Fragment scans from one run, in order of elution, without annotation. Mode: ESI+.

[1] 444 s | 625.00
[84.960,6%] / [149.024,9%] / [207.065,10%] / [222.128,14%] / [265.107,13%]
[355.081,8%] / [471.165,6%] / [505.334,61%] / [506.338,15%] / [511.157,100%]
[512.161,25%] / [522.303,25%] / [523.306,7%] / [609.288,18%]

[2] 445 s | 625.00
[149.023,8%] / [189.056,7%] / [207.066,9%] / [222.128,9%] / [265.107,12%]
[355.081,8%] / [471.165,7%] / [505.335,40%] / [506.338,9%] / [511.157,100%]
[512.161,26%] / [522.304,23%] / [523.308,6%] / [609.288,12%]

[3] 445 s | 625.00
[149.024,8%] / [189.055,5%] / [207.065,9%] / [222.128,7%] / [265.107,12%]
[355.081,8%] / [453.115,5%] / [471.165,6%] / [505.334,29%] / [506.337,6%]
[511.157,100%] / [512.161,25%] / [522.304,18%] / [609.288,8%]

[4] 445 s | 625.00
[149.024,8%] / [189.055,6%] / [207.066,9%] / [222.129,6%] / [265.108,12%]
[297.040,5%] / [355.082,8%] / [471.165,6%] / [505.335,23%] / [506.338,6%]
[511.158,100%] / [512.161,25%] / [522.304,13%] / [609.289,5%]

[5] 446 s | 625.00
[149.024,9%] / [189.055,5%] / [207.066,10%] / [265.108,12%] / [297.040,5%]
[355.081,7%] / [453.116,5%] / [471.166,6%] / [505.335,23%] / [506.339,5%]
[511.158,100%] / [512.161,24%] / [522.304,10%] / [549.360,5%]

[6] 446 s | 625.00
[84.960,6%] / [149.024,10%] / [207.066,10%] / [265.107,12%] / [279.094,5%]
[355.081,7%] / [429.190,6%] / [471.165,5%] / [505.335,27%] / [506.337,6%]
[511.157,100%] / [512.161,24%] / [522.304,6%] / [549.359,7%]

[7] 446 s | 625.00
[84.960,10%] / [149.024,12%] / [201.047,9%] / [207.066,11%] / [265.107,13%]
[279.094,9%] / [317.136,7%] / [355.081,7%] / [429.188,12%] / [505.334,33%]
[506.337,7%] / [511.157,100%] / [512.161,24%] / [549.360,12%]

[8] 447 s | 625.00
[84.960,16%] / [149.024,15%] / [201.047,14%] / [207.066,15%] / [265.107,14%]
[279.093,15%] / [317.136,10%] / [351.121,9%] / [429.189,21%] / [505.334,41%]
[506.339,9%] / [511.158,100%] / [512.162,24%] / [549.359,20%]

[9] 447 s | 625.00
[84.960,19%] / [149.024,16%] / [201.046,16%] / [207.066,19%] / [252.176,14%]
[265.107,15%] / [279.094,17%] / [351.123,10%] / [429.188,23%] / [505.335,43%]
[511.157,100%] / [512.161,23%] / [549.361,26%] / [562.418,18%]

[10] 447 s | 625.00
[84.960,19%] / [149.024,16%] / [201.046,18%] / [207.065,17%] / [222.128,9%]
[252.175,18%] / [265.108,17%] / [279.094,17%] / [429.188,18%] / [505.334,34%]
[511.158,100%] / [512.161,27%] / [549.361,27%] / [562.419,22%]

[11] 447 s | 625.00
[84.960,16%] / [149.023,13%] / [201.046,15%] / [207.066,15%] / [222.129,10%]
[252.175,18%] / [265.108,14%] / [279.094,15%] / [429.189,10%] / [505.334,24%]
[511.157,100%] / [512.161,24%] / [549.361,21%] / [562.419,18%]

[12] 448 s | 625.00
[84.960,14%] / [149.024,13%] / [201.047,13%] / [207.066,14%] / [222.128,10%]
[252.175,19%] / [265.108,14%] / [279.094,14%] / [347.267,11%] / [505.334,18%]
[511.157,100%] / [512.161,25%] / [549.361,18%] / [562.419,12%]

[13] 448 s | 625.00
[84.960,15%] / [149.023,11%] / [201.047,15%] / [207.065,12%] / [222.128,13%]
[252.175,17%] / [265.108,15%] / [279.094,14%] / [347.267,18%] / [373.142,10%]
[505.334,16%] / [511.157,100%] / [512.160,25%] / [549.359,19%]

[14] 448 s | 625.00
[84.960,17%] / [149.023,14%] / [201.047,14%] / [208.170,13%] / [222.128,14%]
[252.174,16%] / [265.108,16%] / [279.093,17%] / [347.266,27%] / [373.142,15%]
[505.334,19%] / [511.157,100%] / [512.160,24%] / [549.359,22%]

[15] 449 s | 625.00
[84.960,24%] / [201.047,22%] / [207.066,15%] / [208.170,18%] / [222.128,17%]
[252.176,16%] / [279.093,23%] / [347.267,35%] / [359.268,21%] / [373.142,24%]
[505.335,21%] / [511.157,100%] / [512.161,24%] / [549.360,26%]

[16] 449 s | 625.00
[84.960,39%] / [201.047,41%] / [208.170,24%] / [222.128,27%] / [279.094,43%]
[347.267,44%] / [359.267,46%] / [373.142,40%] / [429.246,21%] / [503.318,22%]
[505.334,33%] / [511.158,100%] / [549.360,42%] / [593.388,22%]

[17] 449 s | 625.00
[84.960,78%] / [201.047,61%] / [279.094,71%] / [347.266,47%] / [357.205,39%]
[359.266,74%] / [373.142,58%] / [429.247,40%] / [503.319,43%] / [505.334,53%]
[511.157,100%] / [549.360,70%] / [593.387,44%] / [621.290,41%]

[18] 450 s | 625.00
[84.960,98%] / [98.984,61%] / [201.047,98%] / [243.102,70%] / [279.093,100%]
[357.204,61%] / [359.267,76%] / [429.246,66%] / [503.319,60%] / [505.336,64%]
[511.159,63%] / [534.304,68%] / [549.360,86%] / [593.387,61%]

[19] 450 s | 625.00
[84.960,80%] / [98.985,69%] / [201.047,60%] / [228.084,52%] / [243.102,100%]
[279.094,74%] / [357.204,54%] / [429.246,46%] / [503.319,65%] / [505.335,52%]
[534.304,68%] / [549.360,60%] / [593.386,50%] / [621.290,44%]

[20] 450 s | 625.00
[84.960,55%] / [98.984,48%] / [201.047,45%] / [228.083,37%] / [243.102,100%]
[279.094,54%] / [281.082,35%] / [357.204,33%] / [429.246,33%] / [503.319,46%]
[505.335,35%] / [534.304,46%] / [549.362,37%] / [593.387,34%]

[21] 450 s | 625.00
[84.960,45%] / [98.984,46%] / [201.048,45%] / [228.083,34%] / [243.102,100%]
[279.093,44%] / [281.082,37%] / [357.203,21%] / [429.247,26%] / [503.319,46%]
[505.335,32%] / [534.304,24%] / [549.361,26%] / [593.387,28%]

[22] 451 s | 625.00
[84.960,45%] / [98.984,31%] / [201.047,33%] / [228.083,29%] / [243.102,100%]
[244.106,18%] / [279.094,38%] / [281.082,37%] / [335.219,18%] / [429.247,24%]
[503.319,51%] / [505.335,27%] / [549.361,19%] / [593.387,30%]

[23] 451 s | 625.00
[84.960,55%] / [98.984,31%] / [201.046,50%] / [228.082,25%] / [243.102,100%]
[279.093,53%] / [281.081,31%] / [333.205,22%] / [357.166,22%] / [429.188,39%]
[429.245,28%] / [503.319,62%] / [505.334,34%] / [593.387,34%]

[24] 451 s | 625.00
[84.960,70%] / [98.984,30%] / [201.047,62%] / [243.103,100%] / [268.208,29%]
[279.094,67%] / [281.082,36%] / [357.167,41%] / [429.189,69%] / [429.246,31%]
[503.319,83%] / [505.335,49%] / [583.308,39%] / [593.386,50%]

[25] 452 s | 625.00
[84.960,88%] / [91.055,27%] / [98.985,30%] / [201.046,69%] / [243.103,62%]
[279.094,82%] / [335.220,30%] / [357.169,48%] / [429.189,100%] / [429.245,27%]
[503.319,94%] / [505.335,54%] / [583.308,81%] / [593.388,66%]

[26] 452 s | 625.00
[84.960,79%] / [91.054,29%] / [201.047,67%] / [243.103,32%] / [279.094,68%]
[333.202,26%] / [335.219,26%] / [357.167,33%] / [429.189,83%] / [503.319,71%]
[505.334,48%] / [583.309,100%] / [584.310,30%] / [593.386,60%]

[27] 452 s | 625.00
[84.960,67%] / [201.047,60%] / [207.066,20%] / [268.206,20%] / [279.095,65%]
[300.270,23%] / [333.205,29%] / [335.220,22%] / [429.189,54%] / [503.319,70%]
[505.334,49%] / [583.308,100%] / [584.314,27%] / [593.387,58%]

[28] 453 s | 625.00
[84.960,83%] / [91.055,28%] / [201.047,66%] / [228.141,23%] / [279.094,71%]
[300.268,24%] / [333.203,33%] / [335.220,24%] / [429.190,45%] / [503.320,77%]
[505.334,52%] / [583.308,100%] / [584.314,24%] / [593.389,69%]

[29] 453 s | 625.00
[84.960,100%] / [91.055,30%] / [201.047,87%] / [279.094,93%] / [298.255,28%]
[300.270,37%] / [301.076,27%] / [333.205,50%] / [335.219,32%] / [503.318,82%]
[505.335,68%] / [583.309,90%] / [584.312,27%] / [593.388,87%]

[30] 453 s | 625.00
[84.960,100%] / [91.055,37%] / [149.024,32%] / [201.048,88%] / [207.068,35%]
[279.094,93%] / [300.270,43%] / [317.136,35%] / [333.205,50%] / [335.219,38%]
[503.317,76%] / [505.335,62%] / [583.309,53%] / [593.386,83%]

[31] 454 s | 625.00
[84.960,100%] / [91.055,35%] / [100.077,32%] / [149.024,31%] / [201.047,76%]
[279.094,83%] / [300.270,37%] / [317.137,37%] / [333.203,46%] / [335.221,37%]
[503.320,73%] / [505.335,48%] / [583.310,39%] / [593.388,89%]

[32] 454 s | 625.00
[84.960,100%] / [91.055,31%] / [201.047,87%] / [207.066,28%] / [236.144,33%]
[279.095,91%] / [300.269,33%] / [317.138,34%] / [333.204,43%] / [335.219,32%]
[339.123,34%] / [503.319,51%] / [505.334,39%] / [593.388,77%]

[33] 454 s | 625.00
[84.960,100%] / [91.054,34%] / [201.048,91%] / [207.066,34%] / [236.144,46%]
[279.094,94%] / [300.270,35%] / [333.106,50%] / [333.205,41%] / [335.220,41%]
[339.122,83%] / [503.319,52%] / [505.334,38%] / [593.387,85%]

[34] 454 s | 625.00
[84.960,70%] / [91.054,24%] / [201.047,60%] / [207.067,23%] / [236.144,52%]
[279.094,67%] / [300.268,27%] / [333.104,73%] / [333.203,27%] / [335.219,32%]
[339.122,100%] / [503.318,31%] / [505.331,26%] / [593.386,54%]

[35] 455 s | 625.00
[84.960,45%] / [91.055,17%] / [201.047,43%] / [236.144,50%] / [279.093,46%]
[300.269,20%] / [333.104,62%] / [333.204,21%] / [335.220,22%] / [339.122,100%]
[349.193,17%] / [503.320,20%] / [505.333,18%] / [593.387,36%]

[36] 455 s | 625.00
[84.960,45%] / [91.055,18%] / [201.047,45%] / [221.119,20%] / [236.144,64%]
[279.094,50%] / [300.269,25%] / [333.105,65%] / [333.204,19%] / [335.220,21%]
[339.121,100%] / [349.197,18%] / [367.209,20%] / [593.388,27%]

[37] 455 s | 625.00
[84.960,52%] / [91.055,21%] / [201.047,47%] / [221.119,19%] / [236.143,82%]
[279.094,52%] / [300.270,24%] / [333.105,72%] / [333.204,25%] / [335.218,22%]
[339.121,100%] / [349.193,21%] / [367.209,23%] / [593.387,27%]

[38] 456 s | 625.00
[84.960,61%] / [91.055,23%] / [165.090,25%] / [201.047,55%] / [221.118,23%]
[236.144,97%] / [237.148,23%] / [279.094,58%] / [300.269,27%] / [333.105,64%]
[333.202,23%] / [339.123,100%] / [367.208,27%] / [593.388,29%]

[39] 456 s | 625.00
[84.960,67%] / [91.055,26%] / [165.091,43%] / [201.047,60%] / [221.117,24%]
[236.143,100%] / [279.094,73%] / [300.269,31%] / [333.105,54%] / [333.203,27%]
[339.123,80%] / [409.182,35%] / [437.194,28%] / [595.313,27%]

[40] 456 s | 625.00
[84.960,78%] / [165.091,69%] / [201.046,74%] / [236.144,100%] / [279.094,86%]
[300.270,34%] / [333.105,33%] / [333.204,38%] / [335.220,32%] / [339.122,58%]
[351.211,40%] / [409.183,56%] / [437.197,42%] / [595.312,40%]

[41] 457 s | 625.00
[84.960,100%] / [91.055,41%] / [145.101,44%] / [165.091,75%] / [201.047,75%]
[236.144,85%] / [279.094,82%] / [333.202,40%] / [339.122,39%] / [351.206,93%]
[369.129,35%] / [409.181,65%] / [437.194,33%] / [595.310,53%]

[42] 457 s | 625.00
[84.960,43%] / [145.101,27%] / [165.091,28%] / [201.046,46%] / [236.143,28%]
[268.206,16%] / [279.094,42%] / [299.201,17%] / [333.205,19%] / [351.205,100%]
[352.209,21%] / [409.183,37%] / [439.357,18%] / [595.309,23%]

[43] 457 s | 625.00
[84.960,22%] / [145.101,13%] / [165.091,11%] / [201.047,20%] / [279.094,21%]
[351.205,100%] / [352.207,20%] / [397.184,12%] / [409.181,16%] / [421.346,11%]
[439.357,32%] / [490.231,11%] / [597.375,10%] / [611.304,16%]

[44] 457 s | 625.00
[84.960,14%] / [145.102,9%] / [201.047,13%] / [279.094,13%] / [351.205,100%]
[352.208,19%] / [409.182,8%] / [421.347,18%] / [439.358,50%] / [440.361,16%]
[490.232,16%] / [597.379,17%] / [611.304,42%] / [612.308,14%]

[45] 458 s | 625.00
[84.960,11%] / [201.047,11%] / [279.095,12%] / [351.205,93%] / [352.208,20%]
[421.347,26%] / [439.357,69%] / [440.361,20%] / [490.232,18%] / [490.733,9%]
[597.378,20%] / [611.304,100%] / [612.308,31%] / [615.389,9%]

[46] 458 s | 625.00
[279.094,5%] / [351.205,49%] / [352.207,9%] / [421.347,16%] / [423.199,5%]
[439.357,43%] / [440.360,12%] / [490.233,12%] / [490.735,7%] / [597.378,14%]
[611.304,100%] / [612.308,31%] / [613.309,7%] / [615.389,5%]

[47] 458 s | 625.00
[227.128,4%] / [351.205,30%] / [352.208,6%] / [421.347,12%] / [423.199,5%]
[439.358,33%] / [440.361,10%] / [490.234,9%] / [490.735,5%] / [597.379,10%]
[611.304,100%] / [612.308,30%] / [613.311,7%] / [615.389,4%]

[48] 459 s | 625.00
[227.128,5%] / [266.191,5%] / [351.205,21%] / [352.208,4%] / [421.347,9%]
[423.199,5%] / [439.357,25%] / [440.361,7%] / [490.232,7%] / [509.142,4%]
[597.378,8%] / [611.304,100%] / [612.307,30%] / [613.309,7%]

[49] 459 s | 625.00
[201.048,5%] / [227.129,5%] / [266.191,7%] / [351.205,17%] / [421.347,7%]
[423.199,5%] / [439.358,20%] / [440.361,6%] / [490.232,7%] / [509.143,6%]
[597.378,6%] / [611.304,100%] / [612.308,30%] / [613.309,7%]

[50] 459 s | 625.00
[84.960,7%] / [201.046,9%] / [227.128,6%] / [266.190,11%] / [279.094,8%]
[351.205,14%] / [357.204,6%] / [401.215,7%] / [439.357,15%] / [509.142,6%]
[536.318,11%] / [611.303,100%] / [612.306,30%] / [613.309,7%]

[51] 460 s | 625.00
[84.960,14%] / [152.107,10%] / [201.047,13%] / [266.190,20%] / [279.094,13%]
[351.205,12%] / [357.203,16%] / [401.217,9%] / [439.356,13%] / [453.189,10%]
[536.319,38%] / [537.323,10%] / [611.303,100%] / [612.307,30%]

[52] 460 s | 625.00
[84.960,25%] / [152.107,28%] / [201.047,20%] / [252.195,22%] / [266.191,20%]
[279.094,22%] / [357.204,29%] / [397.186,15%] / [453.189,13%] / [496.327,17%]
[536.319,100%] / [537.323,28%] / [611.303,43%] / [612.310,13%]

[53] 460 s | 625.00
[84.960,30%] / [152.107,30%] / [201.047,25%] / [252.196,25%] / [266.191,19%]
[268.206,15%] / [279.094,25%] / [357.204,36%] / [397.182,19%] / [425.178,16%]
[496.326,21%] / [536.319,100%] / [537.322,30%] / [611.304,25%]

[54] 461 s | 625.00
[84.960,40%] / [152.108,30%] / [201.047,40%] / [207.066,19%] / [252.195,26%]
[268.207,21%] / [279.093,41%] / [357.204,35%] / [397.184,29%] / [425.178,22%]
[496.328,20%] / [536.319,100%] / [537.319,26%] / [611.305,20%]

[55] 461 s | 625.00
[84.960,75%] / [152.108,31%] / [201.047,68%] / [207.066,32%] / [266.190,30%]
[268.206,35%] / [279.094,68%] / [329.137,77%] / [335.220,30%] / [357.203,48%]
[397.184,55%] / [425.180,31%] / [509.143,36%] / [536.319,100%]

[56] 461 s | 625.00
[84.960,28%] / [105.034,18%] / [201.047,25%] / [266.191,13%] / [268.206,15%]
[279.095,31%] / [329.137,100%] / [330.140,19%] / [333.205,12%] / [357.204,12%]
[358.233,17%] / [397.185,21%] / [509.141,12%] / [536.320,17%]

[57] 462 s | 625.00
[77.039,5%] / [84.960,12%] / [105.034,18%] / [128.062,4%] / [201.046,11%]
[266.190,5%] / [268.206,5%] / [279.093,12%] / [329.136,100%] / [330.140,18%]
[358.234,10%] / [397.185,8%] / [409.185,5%] / [509.143,5%]

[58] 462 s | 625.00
[77.039,4%] / [84.960,5%] / [105.034,17%] / [128.062,3%] / [141.070,4%]
[201.048,5%] / [279.094,5%] / [329.136,100%] / [329.320,3%] / [330.140,19%]
[358.235,6%]

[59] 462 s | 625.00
[77.039,5%] / [84.960,3%] / [105.034,20%] / [128.062,3%] / [141.070,4%]
[154.078,4%] / [169.101,4%] / [201.047,3%] / [279.093,3%] / [329.136,100%]
[329.320,4%] / [330.139,20%] / [358.236,3%]

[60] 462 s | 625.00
[77.039,5%] / [105.034,23%] / [128.063,4%] / [141.070,5%] / [154.078,4%]
[169.101,5%] / [173.058,3%] / [215.107,3%] / [329.137,100%] / [329.320,4%]
[330.139,23%] / [623.306,4%]

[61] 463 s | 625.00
[77.039,5%] / [105.034,24%] / [128.063,4%] / [141.070,5%] / [153.070,3%]
[154.078,4%] / [169.101,5%] / [173.058,3%] / [215.107,3%] / [329.136,100%]
[330.139,16%] / [623.304,5%]

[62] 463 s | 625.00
[77.039,6%] / [105.034,23%] / [128.062,4%] / [141.070,5%] / [153.070,3%]
[154.078,5%] / [169.102,5%] / [173.058,4%] / [215.107,3%] / [329.137,100%]
[330.140,15%] / [623.304,5%]

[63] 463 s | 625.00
[77.039,7%] / [105.034,30%] / [128.063,5%] / [141.070,7%] / [143.085,3%]
[153.069,5%] / [154.078,6%] / [169.101,7%] / [173.058,5%] / [215.107,4%]
[329.137,100%] / [329.320,5%] / [330.140,26%] / [623.305,6%]

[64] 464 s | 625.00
[77.039,7%] / [105.034,29%] / [128.062,5%] / [141.070,7%] / [143.085,4%]
[153.069,5%] / [154.078,6%] / [169.102,7%] / [173.058,5%] / [215.108,4%]
[329.137,100%] / [329.320,5%] / [330.140,24%] / [623.305,6%]

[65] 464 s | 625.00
[77.039,6%] / [105.034,27%] / [128.062,5%] / [141.070,7%] / [143.086,3%]
[153.070,4%] / [154.077,6%] / [169.101,7%] / [173.058,4%] / [215.107,4%]
[329.137,100%] / [329.320,4%] / [330.140,22%] / [623.305,5%]

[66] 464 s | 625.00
[77.039,6%] / [105.034,25%] / [128.062,5%] / [129.069,3%] / [141.070,6%]
[153.070,4%] / [154.077,6%] / [169.101,6%] / [173.058,4%] / [215.107,4%]
[329.137,100%] / [329.320,4%] / [330.140,19%] / [623.306,5%]

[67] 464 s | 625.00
[77.039,5%] / [84.960,4%] / [105.034,22%] / [128.062,5%] / [141.070,6%]
[154.078,5%] / [169.101,6%] / [215.107,4%] / [279.094,4%] / [329.136,100%]
[330.140,18%] / [404.231,5%] / [536.320,9%] / [623.306,4%]

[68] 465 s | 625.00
[84.960,6%] / [105.034,21%] / [141.070,6%] / [152.107,10%] / [169.101,5%]
[201.047,6%] / [252.196,8%] / [279.094,6%] / [329.136,100%] / [330.140,17%]
[404.231,10%] / [496.327,7%] / [536.319,26%] / [537.322,7%]

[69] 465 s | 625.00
[84.960,12%] / [105.034,21%] / [152.107,23%] / [201.046,9%] / [252.196,20%]
[268.264,13%] / [279.094,10%] / [329.137,100%] / [330.140,17%] / [399.200,8%]
[404.231,17%] / [496.327,16%] / [536.319,68%] / [537.323,19%]

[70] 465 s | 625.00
[84.960,17%] / [105.034,14%] / [152.107,35%] / [201.047,13%] / [227.129,12%]
[252.196,25%] / [268.264,22%] / [279.095,14%] / [302.305,12%] / [329.136,66%]
[404.232,19%] / [496.327,23%] / [536.320,100%] / [537.323,28%]

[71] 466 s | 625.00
[84.960,19%] / [152.108,31%] / [201.047,16%] / [219.175,20%] / [252.196,24%]
[268.264,26%] / [279.094,17%] / [302.306,30%] / [329.137,37%] / [357.204,18%]
[404.231,20%] / [496.327,22%] / [536.320,100%] / [537.322,26%]

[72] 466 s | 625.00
[84.960,31%] / [152.108,29%] / [201.047,27%] / [219.174,32%] / [252.196,23%]
[268.264,28%] / [279.094,27%] / [302.306,74%] / [329.136,28%] / [357.204,33%]
[404.232,23%] / [496.327,21%] / [536.320,100%] / [537.322,26%]

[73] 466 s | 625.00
[84.960,35%] / [152.108,21%] / [201.047,34%] / [219.175,30%] / [268.264,21%]
[279.095,35%] / [302.306,100%] / [329.137,20%] / [335.220,24%] / [357.204,41%]
[404.231,26%] / [536.319,66%] / [537.323,19%] / [583.239,21%]

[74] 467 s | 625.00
[84.960,40%] / [91.055,18%] / [194.155,19%] / [201.047,38%] / [219.175,21%]
[279.095,38%] / [302.306,100%] / [313.142,18%] / [329.136,27%] / [335.220,32%]
[357.204,43%] / [404.233,26%] / [536.320,37%] / [583.236,22%]

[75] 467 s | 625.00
[84.960,58%] / [166.160,32%] / [194.154,65%] / [201.047,47%] / [279.093,49%]
[302.306,100%] / [329.137,87%] / [334.234,29%] / [335.220,41%] / [357.205,49%]
[404.232,27%] / [536.319,29%] / [577.357,25%] / [583.240,29%]

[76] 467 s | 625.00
[84.960,30%] / [91.055,14%] / [105.034,17%] / [155.086,13%] / [166.159,24%]
[194.154,48%] / [201.046,27%] / [279.094,29%] / [302.305,32%] / [329.137,100%]
[330.140,17%] / [334.235,23%] / [335.222,23%] / [357.204,18%]

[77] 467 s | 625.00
[84.960,15%] / [105.034,15%] / [129.070,8%] / [155.086,13%] / [166.159,16%]
[194.155,31%] / [201.047,14%] / [279.094,14%] / [302.305,9%] / [329.137,100%]
[330.140,17%] / [334.236,14%] / [335.223,11%] / [423.199,8%]

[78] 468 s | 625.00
[84.960,10%] / [105.034,15%] / [129.070,7%] / [153.070,6%] / [155.086,13%]
[166.160,9%] / [194.155,18%] / [201.047,9%] / [279.094,10%] / [329.136,100%]
[330.140,18%] / [334.234,7%] / [335.221,6%] / [423.200,7%]

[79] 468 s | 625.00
[84.960,8%] / [105.034,14%] / [128.062,5%] / [129.070,7%] / [153.069,6%]
[155.085,13%] / [166.160,5%] / [194.154,10%] / [201.047,6%] / [279.094,7%]
[329.137,100%] / [330.140,17%] / [335.221,5%] / [423.199,5%]

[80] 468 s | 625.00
[77.039,5%] / [84.960,7%] / [105.034,15%] / [128.063,6%] / [129.070,7%]
[153.070,6%] / [155.085,13%] / [194.155,6%] / [201.047,6%] / [279.094,6%]
[329.137,100%] / [330.140,17%] / [466.221,5%] / [539.211,6%]

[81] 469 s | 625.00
[77.039,5%] / [84.960,6%] / [105.034,16%] / [115.055,4%] / [128.062,6%]
[129.070,7%] / [153.069,6%] / [155.085,13%] / [201.047,6%] / [279.094,6%]
[329.137,100%] / [330.140,18%] / [466.221,9%] / [539.211,11%]

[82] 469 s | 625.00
[84.960,8%] / [105.034,16%] / [129.069,7%] / [153.070,6%] / [155.085,13%]
[201.047,8%] / [268.264,6%] / [279.094,9%] / [289.116,8%] / [295.133,7%]
[329.136,100%] / [330.140,17%] / [466.220,14%] / [539.211,20%]

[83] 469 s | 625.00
[84.961,11%] / [105.034,16%] / [155.086,14%] / [201.048,10%] / [268.264,8%]
[279.094,12%] / [281.100,8%] / [289.115,22%] / [295.131,16%] / [329.136,100%]
[330.140,17%] / [466.220,22%] / [467.225,9%] / [539.211,31%]

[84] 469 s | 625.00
[84.960,20%] / [105.034,15%] / [155.085,15%] / [201.047,22%] / [268.264,14%]
[279.095,23%] / [289.115,57%] / [295.132,39%] / [329.136,100%] / [330.139,18%]
[367.208,16%] / [466.221,29%] / [539.210,45%] / [567.275,18%]

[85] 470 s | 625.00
[84.960,30%] / [201.047,30%] / [273.139,17%] / [279.094,28%] / [289.115,100%]
[295.132,72%] / [329.136,79%] / [335.220,17%] / [343.189,25%] / [367.208,38%]
[466.221,29%] / [539.210,40%] / [567.274,33%] / [577.356,18%]

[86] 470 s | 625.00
[84.960,66%] / [91.055,19%] / [114.031,16%] / [201.047,24%] / [273.139,18%]
[279.094,26%] / [289.116,100%] / [295.132,69%] / [329.137,33%] / [343.190,20%]
[367.210,39%] / [539.211,18%] / [567.276,31%] / [597.326,24%]

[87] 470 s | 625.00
[84.960,25%] / [201.047,28%] / [273.138,18%] / [279.095,35%] / [289.115,100%]
[295.132,74%] / [329.136,23%] / [343.188,19%] / [367.210,36%] / [563.377,19%]
[567.275,39%] / [577.357,19%] / [597.325,62%] / [598.327,21%]

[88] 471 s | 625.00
[84.960,26%] / [201.048,29%] / [273.137,17%] / [279.094,30%] / [289.115,100%]
[295.133,69%] / [329.137,35%] / [333.204,16%] / [367.209,22%] / [391.332,25%]
[563.376,20%] / [567.274,35%] / [597.325,86%] / [598.328,29%]

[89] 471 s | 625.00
[84.960,30%] / [201.047,32%] / [273.137,18%] / [279.094,32%] / [289.115,95%]
[295.132,71%] / [329.137,73%] / [335.221,16%] / [367.209,17%] / [391.332,55%]
[563.376,23%] / [567.274,30%] / [597.324,100%] / [598.328,27%]

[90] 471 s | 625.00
[84.960,24%] / [155.086,21%] / [201.047,20%] / [279.094,25%] / [289.115,63%]
[295.132,48%] / [329.137,100%] / [330.140,20%] / [391.332,59%] / [392.335,14%]
[563.377,22%] / [567.275,20%] / [597.324,60%] / [598.326,17%]

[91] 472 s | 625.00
[84.960,15%] / [153.071,11%] / [155.086,22%] / [159.044,15%] / [201.047,17%]
[279.093,19%] / [289.115,35%] / [295.132,26%] / [329.136,100%] / [330.140,20%]
[391.332,39%] / [563.375,17%] / [567.274,11%] / [597.323,28%]

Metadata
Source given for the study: cover crops
Preparation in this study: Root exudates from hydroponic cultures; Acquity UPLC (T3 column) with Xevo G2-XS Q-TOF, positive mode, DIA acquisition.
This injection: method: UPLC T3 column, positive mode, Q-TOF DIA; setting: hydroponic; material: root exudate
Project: CoverCrop RootExudates LCMS/MS DIA
Tags: cover crops, root exudates
Accession: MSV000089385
